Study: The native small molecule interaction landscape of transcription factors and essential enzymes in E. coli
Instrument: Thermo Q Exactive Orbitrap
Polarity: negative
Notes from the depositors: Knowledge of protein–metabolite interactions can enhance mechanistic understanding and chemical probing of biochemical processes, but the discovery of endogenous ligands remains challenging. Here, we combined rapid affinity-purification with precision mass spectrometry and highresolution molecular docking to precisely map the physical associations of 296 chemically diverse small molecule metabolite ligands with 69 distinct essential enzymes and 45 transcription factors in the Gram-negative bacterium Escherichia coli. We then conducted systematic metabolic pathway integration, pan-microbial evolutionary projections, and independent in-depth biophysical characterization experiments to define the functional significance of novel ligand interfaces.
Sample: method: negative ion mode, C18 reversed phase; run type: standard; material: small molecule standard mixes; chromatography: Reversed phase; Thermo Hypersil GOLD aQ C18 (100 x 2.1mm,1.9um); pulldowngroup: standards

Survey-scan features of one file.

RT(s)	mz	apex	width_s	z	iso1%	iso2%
544	279.233	4.5e4	50	-	-	-
544	437.399	3.6e4	11	-	-	-
545	309.173	4.1e4	8	-	-	-
545	419.240	3.9e4	10	-	-	-
547	634.622	7.7e4	39	-	-	-
547	431.264	4.4e4	36	-	-	-
548	287.150	5.3e4	170	-	-	-
548	479.483	5.2e4	39	-	-	-
548	286.043	5.0e4	154	-	-	-
548	652.883	4.1e4	27	-	-	-
548	549.560	3.8e4	6	-	-	-
548	413.181	3.6e4	9	-	-	-
549	318.163	4.5e4	16	-	-	-
549	339.144	4.4e4	81	-	-	-
549	383.243	4.2e4	8	-	-	-
549	229.180	3.6e4	8	-	-	-
550	501.270	5.0e4	38	-	-	-
550	267.123	4.2e4	37	-	-	-
550	411.202	3.5e4	6	-	-	-
550	501.307	3.5e4	6	-	-	-
552	432.231	3.8e4	13	-	-	-
553	297.207	4.7e4	39	-	-	-
553	539.269	3.9e4	8	-	-	-
553	305.160	3.6e4	10	-	-	-
554	567.301	5.2e4	143	-	-	-
554	363.202	3.8e4	9	-	-	-
554	285.098	3.7e4	9	-	-	-
554	363.000	3.5e4	8	-	-	-
555	581.317	4.5e4	29	-	-	-
555	495.244	4.0e4	16	-	-	-
555	343.249	4.0e4	17	-	-	-
556	457.244	5.2e4	103	-	-	-
556	345.228	3.6e4	11	-	-	-
557	401.254	4.4e4	33	-	-	-
557	255.087	3.7e4	12	-	-	-
557	373.150	3.7e4	10	-	-	-
557	374.190	3.7e4	6	-	-	-
557	313.202	3.4e4	7	-	-	-
559	829.604	5.5e4	7	-	-	-
560	228.204	3.6e4	7	-	-	-
561	467.303	5.1e4	16	-	-	-
561	579.301	4.7e4	68	-	-	-
561	460.329	4.6e4	9	-	-	-
561	791.552	4.4e4	4	-	-	-
561	238.953	3.9e4	8	-	-	-
561	301.202	3.7e4	7	-	-	-
561	397.186	3.7e4	23	-	-	-
561	383.316	3.6e4	13	-	-	-
562	622.875	5.5e4	46	-	-	-
562	506.878	5.3e4	31	-	-	-
562	562.900	4.8e4	33	-	-	-
562	395.316	4.5e4	60	-	-	-
562	274.971	4.4e4	42	-	-	-
563	443.265	4.3e4	19	-	-	-
563	577.592	3.9e4	14	-	-	-
564	600.873	5.5e4	51	-	-	-
564	808.585	4.9e4	11	-	-	-
564	369.155	3.9e4	6	-	-	-
565	153.091	4.0e4	8	-	-	-
565	353.160	3.8e4	23	-	-	-
566	668.861	4.3e4	9	-	-	-
566	382.340	4.1e4	17	-	-	-
566	401.254	3.9e4	15	-	-	-
566	269.103	3.9e4	6	-	-	-
567	326.961	4.5e4	18	-	-	-
567	250.144	3.3e4	8	-	-	-
568	494.502	5.8e4	37	-	-	-
568	598.911	4.7e4	24	-	-	-
568	511.293	4.2e4	10	-	-	-
568	339.145	4.1e4	7	-	-	-
569	626.547	4.7e4	5	-	-	-
569	467.250	4.6e4	17	-	-	-
570	481.228	4.4e4	17	-	-	-
570	822.602	4.0e4	8	-	-	-
570	383.243	3.9e4	19	-	-	-
571	257.175	4.2e4	26	-	-	-
571	511.274	4.0e4	10	-	-	-
571	255.087	3.9e4	7	-	-	-
571	334.158	3.3e4	5	-	-	-
572	151.039	4.3e4	19	-	-	-
572	253.050	4.1e4	10	-	-	-
574	403.233	4.1e4	12	-	-	-
574	411.202	3.9e4	17	-	-	-
574	427.197	3.9e4	10	-	-	-
574	319.139	4.0e4	7	-	-	-
574	531.280	4.0e4	20	-	-	-
576	581.317	5.0e4	15	-	-	-
577	295.954	4.3e4	15	-	-	-
577	365.181	4.2e4	9	-	-	-
577	508.517	3.7e4	5	-	-	-
577	225.149	3.6e4	12	-	-	-
578	198.990	4.5e4	16	-	-	-
578	369.155	3.5e4	7	-	-	-
578	495.244	3.5e4	8	-	-	-
579	509.259	3.6e4	10	-	-	-
579	254.941	3.4e4	9	-	-	-
580	282.979	3.7e4	6	-	-	-
581	370.886	5.1e4	13	-	-	-
581	243.087	4.5e4	18	-	-	-
581	374.928	4.4e4	17	-	-	-
581	379.921	4.1e4	9	-	-	-
582	383.207	4.9e4	94	-	-	-
583	253.108	4.0e4	6	-	-	-
583	242.220	4.0e4	10	-	-	-
583	299.222	3.7e4	19	-	-	-
584	308.081	4.3e4	8	-	-	-
584	467.250	4.2e4	8	-	-	-
584	365.138	4.0e4	17	-	-	-
584	231.123	3.9e4	20	-	-	-
584	460.330	3.7e4	6	-	-	-
584	385.259	3.6e4	8	-	-	-
584	273.959	3.5e4	8	-	-	-
585	481.228	4.4e4	10	-	-	-
585	314.983	4.2e4	10	-	-	-
586	549.328	4.0e4	8	-	-	-
586	257.175	4.0e4	12	-	-	-
586	318.163	3.9e4	22	-	-	-
586	267.123	3.8e4	8	-	-	-
587	369.155	4.1e4	10	-	-	-
587	173.081	3.3e4	6	-	-	-
589	614.892	3.9e4	10	-	-	-
590	290.090	4.3e4	13	-	-	-
590	407.229	4.1e4	8	-	-	-
590	791.552	4.0e4	10	-	-	-
590	363.202	3.8e4	14	-	-	-
590	511.293	3.6e4	15	-	-	-
592	398.247	3.7e4	9	-	-	-
592	234.911	3.6e4	7	-	-	-
593	453.394	4.5e4	7	-	-	-
596	197.060	3.7e4	11	-	-	-
